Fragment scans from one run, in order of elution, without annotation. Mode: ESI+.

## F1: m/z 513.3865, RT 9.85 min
mass/charge | 333.189 | 177.112 | 133.086 | 145.121 | 419.226 | 377.220 | 375.204 | 189.146 | 463.252
Rel. Int. | 1.00 | 0.92 | 0.92 | 0.86 | 0.66 | 0.62 | 0.53 | 0.41 | 0.36

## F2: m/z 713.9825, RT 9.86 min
mass/charge | 133.086 | 144.077 | 166.090 | 177.111 | 188.104 | 377.214 | 232.130 | 210.115 | 311.294 | 333.191 | 221.139 | 419.230 | 199.124 | 713.973 | 421.248 | 399.265 | 300.733 | 429.276 | 102.067 | 378.211 | 413.284 | 289.162 | 463.259 | 457.311 | 428.309
Rel. Int. | 1.00 | 0.92 | 0.64 | 0.61 | 0.43 | 0.32 | 0.28 | 0.27 | 0.26 | 0.25 | 0.22 | 0.19 | 0.18 | 0.18 | 0.17 | 0.17 | 0.16 | 0.15 | 0.15 | 0.14 | 0.14 | 0.14 | 0.13 | 0.13 | 0.13

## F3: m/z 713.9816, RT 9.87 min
mass/charge | 144.078 | 133.085 | 177.112 | 166.090 | 377.213 | 333.188 | 221.140 | 311.295 | 124.078 | 421.247 | 188.104 | 210.115 | 243.122 | 309.184 | 131.068 | 334.190 | 146.093 | 655.345 | 322.246 | 225.257 | 441.319 | 378.222 | 283.177 | 161.114 | 507.273 | 117.090
Rel. Int. | 1.00 | 0.96 | 0.95 | 0.70 | 0.58 | 0.45 | 0.44 | 0.37 | 0.30 | 0.30 | 0.29 | 0.28 | 0.27 | 0.24 | 0.24 | 0.23 | 0.23 | 0.23 | 0.22 | 0.22 | 0.21 | 0.21 | 0.21 | 0.20 | 0.18 | 0.18

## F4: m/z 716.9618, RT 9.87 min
mass/charge | 716.963 | 144.076 | 177.111 | 133.084 | 188.103 | 377.215 | 166.089 | 210.116 | 311.292 | 312.299 | 265.168 | 333.184
Rel. Int. | 1.00 | 0.10 | 0.06 | 0.06 | 0.05 | 0.05 | 0.05 | 0.05 | 0.05 | 0.04 | 0.04 | 0.03

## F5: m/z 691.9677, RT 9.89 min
mass/charge | 144.076 | 177.112 | 133.086 | 166.090 | 221.138 | 333.189 | 421.238 | 377.218 | 188.102 | 311.295 | 457.319 | 117.090 | 178.112 | 265.164 | 463.252 | 690.088 | 232.123 | 334.188 | 690.420
Rel. Int. | 1.00 | 0.89 | 0.87 | 0.84 | 0.63 | 0.45 | 0.42 | 0.41 | 0.41 | 0.24 | 0.23 | 0.22 | 0.22 | 0.21 | 0.21 | 0.18 | 0.17 | 0.16 | 0.15

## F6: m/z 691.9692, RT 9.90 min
mass/charge | 133.086 | 144.076 | 177.112 | 166.090 | 377.215 | 221.138 | 188.103 | 311.295 | 333.190 | 421.238 | 178.116 | 507.268 | 124.080 | 427.306 | 155.096 | 175.090 | 331.170 | 690.424 | 690.096 | 357.335 | 289.164 | 571.339 | 419.220 | 265.166 | 155.183 | 525.287 | 270.290
Rel. Int. | 1.00 | 0.72 | 0.57 | 0.55 | 0.52 | 0.45 | 0.36 | 0.31 | 0.30 | 0.26 | 0.24 | 0.23 | 0.21 | 0.20 | 0.20 | 0.17 | 0.16 | 0.16 | 0.15 | 0.15 | 0.14 | 0.14 | 0.13 | 0.12 | 0.11 | 0.11 | 0.11

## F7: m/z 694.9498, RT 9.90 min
mass/charge | 694.948 | 691.503 | 133.085 | 177.112 | 166.091 | 144.075 | 333.186 | 692.503 | 210.113 | 265.167 | 311.293 | 377.216 | 178.118 | 188.102 | 199.090
Rel. Int. | 1.00 | 0.15 | 0.11 | 0.10 | 0.07 | 0.07 | 0.05 | 0.05 | 0.03 | 0.03 | 0.03 | 0.03 | 0.03 | 0.03 | 0.03

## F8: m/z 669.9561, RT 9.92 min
mass/charge | 133.085 | 144.074 | 177.111 | 166.091 | 311.292 | 221.140 | 188.102 | 377.215 | 333.187 | 117.089 | 421.243 | 134.089 | 551.309 | 485.341 | 210.117 | 344.249 | 111.118 | 334.188 | 232.130 | 131.069 | 155.097 | 254.142 | 178.116 | 419.227 | 349.192 | 481.250 | 289.166 | 124.079
Rel. Int. | 1.00 | 0.70 | 0.69 | 0.52 | 0.48 | 0.42 | 0.37 | 0.37 | 0.37 | 0.34 | 0.33 | 0.24 | 0.22 | 0.19 | 0.18 | 0.18 | 0.17 | 0.17 | 0.16 | 0.16 | 0.16 | 0.16 | 0.15 | 0.15 | 0.14 | 0.14 | 0.14 | 0.13

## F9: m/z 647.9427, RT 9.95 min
mass/charge | 133.086 | 177.112 | 144.076 | 421.243 | 166.089 | 333.189 | 188.103 | 210.115 | 221.138 | 232.129 | 646.390 | 375.196 | 427.304 | 377.214 | 146.094 | 499.362 | 102.067 | 289.159 | 311.294 | 243.117 | 155.096 | 471.313 | 111.120 | 479.250 | 222.140
Rel. Int. | 1.00 | 0.70 | 0.51 | 0.47 | 0.38 | 0.35 | 0.31 | 0.24 | 0.24 | 0.20 | 0.19 | 0.17 | 0.17 | 0.17 | 0.15 | 0.15 | 0.15 | 0.15 | 0.14 | 0.14 | 0.14 | 0.13 | 0.12 | 0.12 | 0.12

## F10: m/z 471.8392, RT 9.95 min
mass/charge | 177.111 | 133.085 | 331.168 | 145.120 | 333.193 | 353.340
Rel. Int. | 1.00 | 0.81 | 0.66 | 0.62 | 0.57 | 0.53

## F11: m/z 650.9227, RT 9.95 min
mass/charge | 650.922 | 647.469 | 648.469 | 144.076 | 177.111 | 133.085 | 377.213 | 333.188 | 188.103 | 311.290 | 166.089 | 421.235 | 463.250 | 289.166 | 443.310 | 455.335 | 569.311 | 471.335 | 419.214 | 648.356
Rel. Int. | 1.00 | 0.09 | 0.09 | 0.07 | 0.06 | 0.05 | 0.05 | 0.04 | 0.04 | 0.03 | 0.03 | 0.03 | 0.02 | 0.02 | 0.02 | 0.02 | 0.02 | 0.02 | 0.02 | 0.02

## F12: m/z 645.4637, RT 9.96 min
mass/charge | 133.085 | 311.293 | 177.113 | 144.075 | 221.138 | 166.088 | 377.214 | 188.101 | 155.100 | 210.116 | 333.185 | 175.095 | 289.162 | 199.095 | 375.200 | 313.303 | 199.118 | 312.298 | 232.124 | 569.312 | 463.258 | 331.169 | 117.084 | 422.236 | 419.231
Rel. Int. | 1.00 | 0.97 | 0.95 | 0.59 | 0.51 | 0.49 | 0.46 | 0.46 | 0.41 | 0.40 | 0.38 | 0.31 | 0.29 | 0.27 | 0.25 | 0.25 | 0.25 | 0.24 | 0.24 | 0.24 | 0.23 | 0.21 | 0.21 | 0.21 | 0.20

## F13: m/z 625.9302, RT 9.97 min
mass/charge | 144.077 | 177.112 | 133.085 | 221.137 | 377.209 | 166.091 | 333.189 | 311.292 | 421.241 | 188.104 | 375.198 | 155.100 | 399.267 | 124.080 | 419.221 | 427.297 | 178.116 | 463.252 | 378.222 | 471.329 | 385.269 | 289.166 | 117.089 | 543.384 | 331.170
Rel. Int. | 1.00 | 0.97 | 0.52 | 0.47 | 0.44 | 0.35 | 0.29 | 0.27 | 0.25 | 0.25 | 0.25 | 0.23 | 0.18 | 0.18 | 0.16 | 0.16 | 0.15 | 0.15 | 0.15 | 0.14 | 0.13 | 0.13 | 0.12 | 0.12 | 0.11

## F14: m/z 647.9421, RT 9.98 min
mass/charge | 133.086 | 177.113 | 144.075 | 166.092 | 646.384 | 646.064 | 210.113 | 421.246 | 333.188 | 221.141 | 188.102 | 377.214 | 124.078 | 515.358 | 122.066
Rel. Int. | 1.00 | 0.81 | 0.73 | 0.60 | 0.51 | 0.38 | 0.33 | 0.31 | 0.29 | 0.29 | 0.28 | 0.26 | 0.25 | 0.23 | 0.20

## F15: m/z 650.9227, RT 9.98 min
mass/charge | 650.922 | 648.472 | 647.469 | 311.297 | 188.105 | 177.116 | 377.213 | 133.085 | 221.138
Rel. Int. | 1.00 | 0.69 | 0.57 | 0.09 | 0.09 | 0.07 | 0.06 | 0.06 | 0.06

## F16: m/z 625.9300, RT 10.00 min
mass/charge | 133.085 | 283.260 | 177.111 | 144.075 | 166.089 | 377.216 | 311.295 | 188.102 | 333.186 | 146.095 | 312.296 | 175.096 | 421.245 | 289.159 | 569.313 | 221.139 | 309.186 | 427.307 | 457.310 | 284.271 | 613.324 | 378.218 | 265.167 | 331.167
Rel. Int. | 1.00 | 0.84 | 0.79 | 0.77 | 0.55 | 0.54 | 0.44 | 0.40 | 0.39 | 0.28 | 0.24 | 0.23 | 0.22 | 0.21 | 0.20 | 0.19 | 0.19 | 0.18 | 0.18 | 0.18 | 0.17 | 0.17 | 0.16 | 0.16

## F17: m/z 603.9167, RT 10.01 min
mass/charge | 133.086 | 144.076 | 177.111 | 166.090 | 221.140 | 377.214 | 188.103 | 333.189 | 413.286 | 601.388 | 289.166 | 265.159 | 117.090 | 422.247 | 420.223 | 305.152 | 551.296 | 399.274 | 485.345
Rel. Int. | 1.00 | 0.83 | 0.79 | 0.67 | 0.39 | 0.34 | 0.30 | 0.30 | 0.23 | 0.20 | 0.19 | 0.19 | 0.19 | 0.18 | 0.17 | 0.16 | 0.15 | 0.15 | 0.15

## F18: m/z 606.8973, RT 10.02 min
mass/charge | 606.895 | 604.446 | 603.442 | 144.077 | 133.086 | 377.214 | 177.113 | 188.101 | 421.232 | 166.089 | 289.161 | 333.185 | 334.194 | 378.218 | 221.138 | 595.332 | 441.320 | 471.327 | 525.274 | 145.074 | 178.117 | 347.166 | 199.094 | 311.293
Rel. Int. | 1.00 | 0.32 | 0.16 | 0.07 | 0.07 | 0.06 | 0.06 | 0.05 | 0.03 | 0.03 | 0.03 | 0.03 | 0.03 | 0.03 | 0.03 | 0.03 | 0.03 | 0.02 | 0.02 | 0.02 | 0.02 | 0.02 | 0.02 | 0.02

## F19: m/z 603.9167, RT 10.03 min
mass/charge | 177.111 | 133.086 | 166.091 | 144.076 | 377.215 | 155.098 | 221.136 | 333.190 | 102.067 | 210.117 | 188.101 | 331.173 | 421.237 | 265.170 | 134.084 | 457.325 | 290.168 | 499.356 | 471.328 | 287.144
Rel. Int. | 1.00 | 0.74 | 0.61 | 0.55 | 0.50 | 0.42 | 0.36 | 0.36 | 0.32 | 0.29 | 0.26 | 0.22 | 0.21 | 0.16 | 0.15 | 0.15 | 0.15 | 0.15 | 0.15 | 0.13

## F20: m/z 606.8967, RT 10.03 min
mass/charge | 604.448 | 606.895 | 603.444 | 377.219 | 133.084 | 177.115 | 221.135 | 312.294 | 166.091 | 333.186 | 210.116 | 199.092 | 144.074
Rel. Int. | 1.00 | 0.89 | 0.61 | 0.10 | 0.09 | 0.07 | 0.07 | 0.05 | 0.05 | 0.05 | 0.05 | 0.05 | 0.04

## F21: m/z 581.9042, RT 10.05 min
mass/charge | 133.086 | 144.075 | 377.215 | 283.263 | 177.111 | 166.089 | 333.187 | 311.294 | 188.101 | 210.118 | 221.138 | 419.220 | 421.238 | 507.268 | 529.363 | 375.207 | 443.302 | 102.065 | 481.258 | 441.312 | 525.293 | 146.097 | 124.080 | 284.268 | 391.193
Rel. Int. | 1.00 | 0.69 | 0.61 | 0.58 | 0.48 | 0.33 | 0.29 | 0.23 | 0.21 | 0.21 | 0.18 | 0.17 | 0.16 | 0.15 | 0.15 | 0.13 | 0.13 | 0.12 | 0.12 | 0.12 | 0.11 | 0.11 | 0.11 | 0.10 | 0.10

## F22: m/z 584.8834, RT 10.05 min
mass/charge | 584.884 | 311.294 | 177.111 | 283.266 | 144.076 | 133.086 | 571.311 | 221.138 | 312.296 | 188.103 | 199.132 | 178.113
Rel. Int. | 1.00 | 0.10 | 0.09 | 0.08 | 0.08 | 0.06 | 0.04 | 0.04 | 0.03 | 0.03 | 0.03 | 0.03

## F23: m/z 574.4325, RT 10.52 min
mass/charge | 574.437 | 133.086 | 177.111 | 333.185 | 124.082
Rel. Int. | 1.00 | 0.07 | 0.07 | 0.03 | 0.02

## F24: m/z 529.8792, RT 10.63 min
mass/charge | 177.112 | 289.166 | 145.122 | 377.214 | 333.186 | 419.222 | 527.390
Rel. Int. | 1.00 | 0.57 | 0.53 | 0.50 | 0.49 | 0.49 | 0.44

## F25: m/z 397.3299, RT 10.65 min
mass/charge | 397.330 | 382.410
Rel. Int. | 1.00 | 0.04

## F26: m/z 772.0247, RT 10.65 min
mass/charge | 177.111 | 144.076 | 133.085 | 188.103 | 166.091 | 377.217 | 232.128 | 333.189 | 221.140 | 421.245 | 210.114 | 265.166 | 131.070 | 772.027 | 135.102 | 499.357 | 289.162 | 413.291 | 457.324 | 253.284 | 471.331 | 465.268 | 297.312 | 341.342
Rel. Int. | 1.00 | 0.84 | 0.72 | 0.47 | 0.46 | 0.45 | 0.34 | 0.32 | 0.27 | 0.27 | 0.26 | 0.26 | 0.20 | 0.19 | 0.17 | 0.15 | 0.14 | 0.14 | 0.12 | 0.12 | 0.11 | 0.11 | 0.11 | 0.11

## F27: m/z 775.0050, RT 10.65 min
mass/charge | 775.006 | 166.089 | 133.086 | 177.111 | 144.076 | 188.099 | 421.242 | 221.140 | 232.130 | 333.194 | 210.120 | 131.072
Rel. Int. | 1.00 | 0.10 | 0.09 | 0.07 | 0.07 | 0.05 | 0.04 | 0.04 | 0.03 | 0.03 | 0.03 | 0.02

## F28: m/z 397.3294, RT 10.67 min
mass/charge | 397.329 | 311.292
Rel. Int. | 1.00 | 0.04

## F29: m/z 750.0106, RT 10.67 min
mass/charge | 133.085 | 177.113 | 166.087 | 377.218 | 144.076 | 188.102 | 333.189 | 210.116 | 221.140 | 750.009 | 421.239 | 289.160 | 551.295 | 745.417 | 419.221 | 557.394 | 254.144 | 232.133 | 701.393 | 358.267 | 199.122 | 117.090 | 199.091 | 253.291 | 336.258 | 283.174 | 124.079 | 159.101
Rel. Int. | 1.00 | 0.57 | 0.54 | 0.48 | 0.43 | 0.36 | 0.28 | 0.26 | 0.23 | 0.22 | 0.17 | 0.16 | 0.16 | 0.15 | 0.14 | 0.13 | 0.13 | 0.12 | 0.12 | 0.12 | 0.12 | 0.12 | 0.11 | 0.11 | 0.11 | 0.11 | 0.10 | 0.10

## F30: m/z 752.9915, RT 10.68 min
mass/charge | 752.992 | 188.106 | 144.075 | 133.085 | 166.090 | 177.113 | 232.130 | 333.187 | 421.239 | 221.138 | 377.212 | 254.143 | 358.268 | 419.222 | 111.114 | 210.114
Rel. Int. | 1.00 | 0.08 | 0.08 | 0.07 | 0.06 | 0.05 | 0.05 | 0.05 | 0.04 | 0.04 | 0.04 | 0.03 | 0.03 | 0.03 | 0.03 | 0.02

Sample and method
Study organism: Homo sapiens
Mass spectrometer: maXis
Health: no asthma
Material: child mattress dust
Study: Mattress Dust
Repository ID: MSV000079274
